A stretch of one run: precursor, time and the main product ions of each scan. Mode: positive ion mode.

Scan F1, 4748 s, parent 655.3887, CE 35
(414.3665,171) (443.5371,156) (469.3644,134) (582.7428,211) (597.6390,185) (620.6282,179) (621.4554,205) (637.3929,974) (638.4062,999) (639.3128,197)

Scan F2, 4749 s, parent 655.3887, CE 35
(313.2286,213) (482.2434,179) (501.9440,198) (567.2065,155) (590.5284,201) (595.6398,268) (622.9679,268) (636.4150,999) (637.4644,976) (639.4417,319)

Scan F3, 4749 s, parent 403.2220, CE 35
(251.1283,316) (274.2328,133) (340.2680,80) (347.2779,124) (357.2498,104) (358.3647,84) (368.2110,126) (375.2840,572) (385.2564,652) (386.2617,999)

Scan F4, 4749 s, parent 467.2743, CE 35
(338.3440,37) (386.3363,117) (403.3144,999) (417.3365,35) (418.2328,34) (435.3346,934) (449.2951,42)

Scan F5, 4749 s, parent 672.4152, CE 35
(498.9862,173) (566.4904,163) (567.3240,116) (587.3441,141) (605.8005,177) (608.6769,137) (612.3943,132) (636.7184,134) (653.6149,812) (654.5720,999)

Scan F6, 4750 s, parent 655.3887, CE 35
(233.2940,168) (483.3005,201) (512.3865,170) (517.9907,265) (577.1055,256) (591.5742,228) (610.4897,231) (637.5464,999) (638.5156,815) (639.1370,372)

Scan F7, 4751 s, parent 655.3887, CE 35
(408.9509,148) (523.5864,140) (553.7539,126) (595.4846,140) (605.6337,135) (609.4734,161) (636.6147,973) (637.6768,999) (638.6322,168) (646.0875,400)

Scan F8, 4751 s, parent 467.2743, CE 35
(338.2508,39) (386.1908,124) (403.3385,932) (417.3836,41) (418.3370,41) (435.3315,999) (449.3453,53)

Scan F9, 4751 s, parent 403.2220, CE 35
(251.1533,289) (274.2318,135) (340.2762,80) (347.3138,118) (357.2875,74) (358.2868,81) (368.3114,103) (375.3424,584) (385.2064,619) (386.2998,999)

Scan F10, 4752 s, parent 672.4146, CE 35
(401.9861,171) (497.9265,182) (539.9876,133) (542.2346,141) (626.6042,274) (627.3165,139) (636.7061,187) (653.6025,880) (654.5721,999) (655.4174,326)

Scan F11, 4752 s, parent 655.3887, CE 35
(389.4365,193) (573.6780,220) (575.0196,171) (598.6513,298) (610.5034,311) (620.0684,245) (624.4802,220) (637.6237,999) (638.5435,701) (646.8292,320)

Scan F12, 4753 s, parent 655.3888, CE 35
(389.0991,174) (569.3829,149) (605.7696,176) (611.0439,309) (627.7335,212) (632.3194,149) (636.6494,999) (637.5030,857) (638.3708,247) (646.6553,169)

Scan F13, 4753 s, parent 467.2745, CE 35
(306.2143,20) (386.4173,85) (403.2971,953) (417.3263,36) (418.2312,35) (435.3181,999) (448.2488,22) (449.2895,44)

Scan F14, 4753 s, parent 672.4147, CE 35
(335.7047,311) (412.1648,345) (576.8011,325) (625.4664,632) (635.9566,392) (644.5522,425) (646.7682,302) (653.6573,499) (654.5314,999) (655.6166,499)

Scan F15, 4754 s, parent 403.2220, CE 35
(251.1054,296) (262.1778,69) (274.2109,140) (340.3082,87) (357.2963,101) (358.2964,93) (368.3554,112) (375.3396,590) (385.2322,658) (386.2955,999)

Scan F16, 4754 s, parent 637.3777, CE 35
(313.3482,999) (360.9387,55) (409.4018,49) (439.1599,83) (457.3945,607) (475.3316,134) (549.5040,49) (563.4599,76) (618.5497,208) (619.4578,140)

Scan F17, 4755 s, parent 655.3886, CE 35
(384.4034,80) (481.3681,79) (483.5678,81) (539.1254,90) (562.5765,76) (576.3087,90) (582.0317,99) (623.4453,101) (636.6122,999) (637.5068,284)

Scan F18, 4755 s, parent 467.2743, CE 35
(283.1494,31) (386.3721,102) (403.3164,962) (417.3464,51) (418.3885,24) (435.3242,999) (448.3386,38) (449.3745,65)

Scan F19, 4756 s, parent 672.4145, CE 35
(591.2168,82) (592.2323,94) (607.1606,64) (609.7195,108) (612.6035,111) (636.5451,96) (637.8030,75) (640.5468,107) (654.2422,999) (655.1614,166)

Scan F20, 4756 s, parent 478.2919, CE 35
(284.2667,24) (300.3695,25) (314.3361,23) (332.3864,36) (337.3506,999) (346.3138,41) (360.3746,24) (413.3489,24) (450.2344,56) (460.2328,786)

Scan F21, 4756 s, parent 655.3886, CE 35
(407.2958,121) (482.1361,120) (541.2368,118) (543.2937,140) (591.8320,161) (621.7171,127) (637.6623,999) (638.5591,532) (639.4178,248) (646.8279,182)

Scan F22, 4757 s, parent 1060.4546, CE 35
(406.3344,118) (619.3408,180) (748.4062,149) (766.3892,240) (895.4993,122) (912.6138,107) (913.4891,220) (1024.5198,207) (1041.4879,277) (1042.5282,999)

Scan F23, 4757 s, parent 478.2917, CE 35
(284.1359,23) (332.3075,45) (337.3986,999) (342.2964,33) (360.3200,21) (413.2985,25) (414.1015,22) (417.2873,33) (450.3372,31) (460.2367,870)

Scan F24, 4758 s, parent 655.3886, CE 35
(400.3314,77) (525.6396,78) (543.8624,108) (564.7526,141) (595.2921,119) (595.9601,88) (609.3008,145) (636.7265,999) (637.6603,272) (639.8380,162)

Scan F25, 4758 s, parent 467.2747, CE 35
(338.3745,28) (386.2584,73) (403.3287,954) (417.3176,52) (418.3677,50) (435.3299,999) (448.1164,48) (449.3098,96) (450.2635,22)

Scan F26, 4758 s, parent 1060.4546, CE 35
(601.4094,124) (619.4181,161) (748.3461,205) (766.3550,257) (895.5234,131) (913.4169,201) (931.2971,98) (1024.5072,169) (1042.5118,999) (1043.5469,120)

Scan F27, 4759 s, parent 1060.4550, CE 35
(406.3322,104) (601.3582,143) (619.3459,170) (748.4337,215) (766.4308,312) (895.5000,165) (913.6133,176) (1024.4799,226) (1041.6626,353) (1042.6039,999)

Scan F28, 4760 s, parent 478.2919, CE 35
(263.2838,36) (332.3025,25) (337.3386,973) (416.4579,22) (417.1545,40) (460.2408,999)

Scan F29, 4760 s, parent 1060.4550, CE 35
(601.3765,103) (619.3351,143) (748.4487,201) (766.3234,295) (895.4807,96) (913.3929,222) (931.4227,89) (1024.4430,193) (1042.5356,999) (1043.6588,111)

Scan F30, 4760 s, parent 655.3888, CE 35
(550.6370,94) (595.5100,211) (608.0807,153) (618.1318,105) (619.1115,189) (622.8530,198) (636.6008,999) (637.4814,631) (638.3487,103) (646.1118,124)

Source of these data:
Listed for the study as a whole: Petroselinum crispum, blank sample
Mass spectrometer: LTQ-FT (Thermo Fisher Scientific)
Sample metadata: cultivar: Paramount; organism: Petroselinum crispum; tissue: root; treatment: cultivation shelf grown, 34S labeled
Study: LC-MS analysis of parsley
